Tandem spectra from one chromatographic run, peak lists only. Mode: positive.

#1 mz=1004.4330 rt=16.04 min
very strong | 968.4030
strong | 938.3381 969.4070
medium | 449.2601 520.2100 939.3210 860.4171 950.3470 986.3621 837.3190
weak | 521.2371 985.3190 450.2740 577.2141 951.3311 987.3901 819.3210

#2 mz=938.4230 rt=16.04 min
very strong | 449.2291 490.2001 419.2180
strong | 807.3271 491.2021 920.3930 660.1940 808.3890 779.2950 780.2950
medium | 520.2430 921.3500 462.1790 450.2581 690.2441 420.1071 577.2430 362.1600 661.2800 420.7681
weak | 603.2610 866.8181 289.9950 896.8000 320.9230 789.1900 825.5140 910.1551 559.2250 893.3220 804.6450 880.4291 899.1840 767.2640 725.2710 432.9970

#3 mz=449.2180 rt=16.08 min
very strong | 318.1140 279.1451
strong | 171.0541 336.2321
medium | 319.1381 403.1691 431.2601 280.0500 143.0461 290.1230
weak | 432.1930 337.1701 204.9770 171.9561 404.1530 346.1951

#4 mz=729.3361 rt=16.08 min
very strong | 711.3160
strong | 701.3290
medium | 712.3931 601.3491 702.3011 514.2701 616.2661 684.1971
weak | 515.1420 598.1210 599.1691 488.2131

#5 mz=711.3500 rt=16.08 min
very strong | 693.3021 683.3550
strong | 510.2471 694.3311 598.3080 684.3271
medium | 609.3051 393.1121 453.2691 490.2590 640.2680 340.1601 506.3101 599.3520 485.2031 581.2260 626.1840 547.2610
weak | 641.3201 433.1091 462.4311 394.0951 580.3170 374.2640 675.2720 610.3390 496.2010 454.2150 584.2610 582.1351 511.2261 695.3860 667.3210 527.2051 425.3081 611.0961

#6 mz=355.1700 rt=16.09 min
very strong | 198.1091 312.1021
strong | 309.1461
medium | 313.0850 243.0661 199.0470 226.0931 311.2321 310.1330 268.0831 299.0851 244.0380 327.1581
weak | 242.0981 225.1341 269.0751 291.1170 241.1070 337.1660 197.1371 294.1050 227.0821 171.0390 216.1281

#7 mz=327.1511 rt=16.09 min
very strong | 242.0731
strong | 214.0281 260.0381
medium | 243.1051 309.1461 232.0751 271.1081
weak | 310.1120 215.0301 259.1281 216.0561 261.0521 241.0820

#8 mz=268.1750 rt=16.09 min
very strong | 222.1391 168.1780
strong | 240.1731 169.1241 180.1390 167.1191
medium | 223.1321 241.1421 184.0800
weak | 226.1011 208.0771 194.0561 195.0651 181.0590 185.0150

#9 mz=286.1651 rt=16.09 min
very strong | 240.1711
medium | 241.1491 268.0990 222.1481 212.1141
weak | 258.1270 168.0551 269.0441 185.0051 186.1380

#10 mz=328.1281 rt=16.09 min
very strong | 310.1610 309.0661 282.1660
strong | 311.0760
medium | 298.1341 281.1941 283.1161 299.1200 284.1780 300.0811 285.0840 264.1480 301.1291 268.0701
weak | 256.1761 133.0910 210.0411 244.1121 265.0751 273.1861 209.1491 243.1051 293.2811 286.1521 291.1731

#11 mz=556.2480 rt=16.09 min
very strong | 528.2421 538.2531
strong | 529.2111 539.2370 459.1870 431.1780
medium | 296.1501 510.2331 278.1771 537.2250 227.1651 443.1461 511.2330 512.2321 432.1611 460.1320 527.1741 520.2510 346.1260
weak | 328.1821 444.1381 414.1371 442.1891 413.1861 425.1640 441.2440 313.1561 330.1380 415.1831 268.1701 540.2740 279.1731 427.1431 430.3401 493.2160

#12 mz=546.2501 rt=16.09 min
very strong | 529.2460 461.1871 443.1760 433.2241 530.3171
strong | 382.2641 295.1830 501.2220 462.2191 511.1730 267.1660 528.2320 314.1460 434.2211 432.1341 227.1091
medium | 285.0581 442.2591 415.2590 444.1410 427.2200 268.2601 414.1281 354.2261 450.1190 449.2541 514.3201 296.2251 346.1951 502.3881 331.0201 513.2250 416.0961 245.0620 460.0871 431.1750

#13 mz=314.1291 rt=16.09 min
very strong | 296.1230
strong | 285.1341 227.0710 217.1221 199.1151 297.0261
medium | 286.1250 209.0700 295.1511 200.0741 268.9911 257.2360
weak | 284.2100 286.9550 218.0410 213.1801 227.9491 297.8641 310.0710 262.2100 155.1031 310.8200 215.1470 270.1571 136.9840 251.1190

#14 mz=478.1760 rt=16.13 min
very strong | 313.0471 460.1641 418.1451 295.0811
strong | 459.2900 432.1380 461.1280 433.1851 331.0781
medium | 314.0351 434.1241 450.1320 296.0780 435.1671 419.0820 441.3251 277.0800 267.0420 184.0700 332.0960 449.1310 414.2691 391.1230 431.2141 451.0961 448.1741
weak | 362.0221 253.1241 378.1391 278.0591 365.1731 268.0220 348.0880 442.3151 213.0541 364.0220

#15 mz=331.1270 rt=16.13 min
very strong | 213.0891 241.0671 295.0681 267.0961 285.0920 259.0531
strong | 271.0001 313.0311 283.0820 257.1281 214.1011 277.0730 203.0330 285.9590 242.1141 268.0480
medium | 185.0961 295.9430 239.1461 243.0870 265.0641 257.9501 314.0180 272.0901 250.9541 269.1011 260.0011 265.9781 269.9931 238.0621 277.8941 303.0920 223.1331 255.0651 240.0440 284.1501

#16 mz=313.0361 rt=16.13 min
very strong | 267.0700 295.1311
strong | 283.0431 285.0750
medium | 240.1520 257.0821 268.9460 267.9561 241.1231 284.0291 295.9640 253.0730
weak | 252.1221 269.8690 239.1341 251.0150 277.2241 227.1000 258.8520

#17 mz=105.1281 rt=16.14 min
very strong | 79.0510
medium | 77.8311

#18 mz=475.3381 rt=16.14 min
very strong | 457.3541
strong | 439.3371
medium | 458.3320 389.2621 440.3190 421.3180 371.3091 456.2591
weak | 353.2461 359.3391 429.1871 430.1610 377.2310 448.2041 287.2801 341.2681 211.1671

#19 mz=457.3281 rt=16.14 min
very strong | 439.3231
medium | 421.4081 440.2910 371.2661 438.6901
weak | 353.2730 215.1751 403.2951 269.2331 341.4091 429.3191 273.1771 183.1191

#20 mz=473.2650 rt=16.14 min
very strong | 455.3011 456.2350
strong | 446.1741 437.2971
medium | 445.1420 428.1861 438.3591 427.1311 343.1151 419.3390 429.2690 358.1821 430.3040
weak | 361.2231 291.2650 193.1380 418.1981 223.2071 425.2620 410.1400 289.2241 387.2291 388.0360 457.1181 359.0301 414.1740 259.0680 402.4111 281.0660 399.2761 309.1380 342.1521 401.3190 443.0020 321.2360 329.3870

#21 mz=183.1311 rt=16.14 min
very strong | 155.0811 138.0771
medium | 127.0701 155.9511 139.0331 70.0631
weak | 154.1471

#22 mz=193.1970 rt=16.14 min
very strong | 175.1891
strong | 105.1361 107.0110
medium | 165.0691 166.1071 138.1290 176.1281 119.0881 151.9970 151.0990 69.9620 149.1491 163.9671
weak | 98.1140 135.1121 147.1640 178.9880 150.0840 137.1090

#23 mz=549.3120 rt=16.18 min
very strong | 531.2891 532.1910 522.2051 533.3550
strong | 521.1431 444.2811
medium | 347.1820 291.1671 436.0691 522.9871 364.6781 348.1291 462.0240 437.0670 463.2050 395.1930 310.0880 515.2100 339.0311 430.1110 519.2050 480.9870 479.1780 349.1160 505.1480 365.3890 504.1040 405.1960 429.4971 450.9680 381.1080 359.0320 407.1670 247.0010 461.0280 303.2231

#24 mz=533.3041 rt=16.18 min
very strong | 515.3710
strong | 516.3110
medium | 260.1541 391.0140 251.2540 488.0630 418.3581 204.1541
weak | 299.9850 209.9460 447.3010 436.1170 454.7480

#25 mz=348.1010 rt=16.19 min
very strong | 247.0691
strong | 248.1151
medium | 287.0830 261.1100 302.0771 304.1200 291.0821 276.1561 320.2010 273.0820 305.1160
weak | 275.0901 262.0031 274.1050 303.0551 288.0370 329.2821 330.1590 331.1251

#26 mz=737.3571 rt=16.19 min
very strong | 550.2441 467.3061 482.2721
strong | 663.3221 468.3101 720.2430 664.2140 693.5090 437.1970 551.2130 385.2151 719.3680
medium | 652.2751 624.2570 721.3931 522.2250 653.3810 606.2390 454.1490 339.1070 692.3391 549.1570 513.1570 369.1711 727.7480 238.2491 493.1671 654.1600 386.2860 512.0920 284.2570 265.9030 450.4281 480.1510 399.0660 483.1521

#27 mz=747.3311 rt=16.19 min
very strong | 719.3741
strong | 730.3070 650.4141 729.2480 720.3251
medium | 728.4811 616.3680 634.3260 649.4001 436.1230 678.3021 635.3741 437.0790 691.4200 575.1151 477.0741 528.2390 520.2921 352.1490 651.3500 284.1020 595.0700 633.0121 551.3700 550.6860 702.3561 558.1780 718.0370 556.2360 512.1600 552.0400 399.0490 560.1721 536.2590
weak | 413.1571 679.3660

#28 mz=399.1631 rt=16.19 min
very strong | 284.1960
strong | 371.2001 171.0601 286.0611 143.1030 285.2090
medium | 256.0760 228.9910 372.0161 172.2221 353.1340 301.0700
weak | 254.9451 354.0231 168.9370 327.3650 239.2161 287.1741 325.0301 183.1190

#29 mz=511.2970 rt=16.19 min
very strong | 475.3470 457.3231
strong | 493.3721 439.2751
medium | 379.2031 421.3391 333.3801 492.4221 494.1931 380.3241
weak | 351.1970 474.2310 456.2000 484.0821 369.2330 476.3461 315.2671 345.1270 227.2050 361.0240 483.3710 458.8040 209.2140

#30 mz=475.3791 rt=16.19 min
very strong | 457.3441
strong | 439.3101
medium | 458.3380 440.2261 421.3241 389.2121
weak | 371.2241 377.1790 143.1761

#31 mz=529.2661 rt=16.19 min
very strong | 475.3580 493.3751 511.2600
strong | 494.1801 501.1781 512.2961 464.1801 457.3531 510.3270 502.1601
medium | 483.2290 439.3541 364.7951 415.1371 397.3451 492.4431 292.1971 474.4281 471.2760 382.0770 484.2030 398.2671 382.9380 498.1740 386.2370
weak | 485.2981 267.1311 341.2041 470.1260 239.1510 413.2271 412.0261 234.0570 353.0721 384.0080 473.2910

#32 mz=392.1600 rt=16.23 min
very strong | 291.0950 263.0811
strong | 292.0850
medium | 264.0500 330.1171 348.1161 309.0941 281.0910 346.0961
weak | 247.0990 374.1120 331.0780 364.0871 373.0291 282.0220 375.1381 310.0271 349.1001

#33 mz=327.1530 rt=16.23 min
very strong | 259.0760 242.1120
strong | 309.1811 260.0771
medium | 310.1591 214.0861 241.0971 243.0431 297.1320
weak | 308.2551 232.0720 271.0410 213.1561 260.8331 282.1290

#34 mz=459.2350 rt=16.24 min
very strong | 374.1771
strong | 267.1781 375.1211
medium | 362.1920 295.1070 442.1871 340.1660 227.0810 267.9730 346.1660 345.1420 296.1151
weak | 363.1091 285.2451 443.2401 341.1111 414.2460 317.1650 170.0330 138.1240 441.2231 313.2751 375.8551 373.2961 299.1891

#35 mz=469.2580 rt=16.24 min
very strong | 451.2570 441.2071 452.2461
strong | 442.2431 450.2410 440.1970 357.1611
medium | 433.3370 422.3181 339.1731 423.1970 434.2591 395.3141 425.1411 424.1530 399.2000 356.0591 340.0521 353.0850 287.1411 398.1190 428.1081 311.1561 193.0871 351.0641 323.1561 371.0770 405.2250 313.1570 406.1150 414.1651 348.2461 397.2491 420.1920 369.3791 379.1551

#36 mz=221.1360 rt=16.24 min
very strong | 139.1131 175.1150
strong | 177.0681
medium | 83.0611
weak | 176.0580 203.1500 149.1211 177.9081

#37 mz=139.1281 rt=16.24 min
very strong | 112.0691 94.0450 122.0430
strong | 96.0711 83.0451 121.0341 83.9861
medium | 124.0370 97.9161 80.0960 67.0580 79.0130 69.9460
weak | 84.9960 133.9150 112.8471 110.0520

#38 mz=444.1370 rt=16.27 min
very strong | 313.0901 426.1421 398.1660 384.1271
strong | 295.0201 425.2050 427.1430 399.1641 296.1210 331.0901 415.2171
medium | 407.2791 416.1490 385.1461 400.1660 401.1021 314.1111 429.0480 417.0421 408.2391 372.0621 380.0641 277.0570 265.1571 413.2210 414.2131 327.2410 312.1981 383.2531 402.0280
weak | 396.1851 338.1010 329.2231 374.1631 397.3441 251.0791

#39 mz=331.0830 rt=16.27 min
very strong | 213.1261 241.0801 267.0331 295.0261 313.1030 285.0820
strong | 259.0421 283.0540 242.0020 271.0180 277.1291 256.9531 239.0650 243.0480
medium | 303.1200 268.0451 257.9731 202.9571 269.0800 296.0961 214.1121 302.0551 304.0080 286.0391 270.0650 251.1461 314.0370 249.1370 255.0670 284.1411 272.0051 254.0181 265.1360 216.0481 312.2310 286.9820

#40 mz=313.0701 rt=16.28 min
very strong | 267.1091
strong | 295.1060 282.9651 285.0780
medium | 268.1351 240.0540 241.0871 269.0440 296.0370 257.1501 284.1441 251.0051 254.1461 239.0740 297.0681
weak | 286.0280 253.0390 242.0890 255.2090 256.1000 213.1360 226.0760 238.0651 211.0970 187.9591

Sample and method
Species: Trichophyton erinacei
Acquired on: Orbitrap Fusion
Material: culture broth extract
Medium: Sabouraud dextrose broth
Extract: HP-20 resin, acetone eluate
Strain: IMI 101051
Data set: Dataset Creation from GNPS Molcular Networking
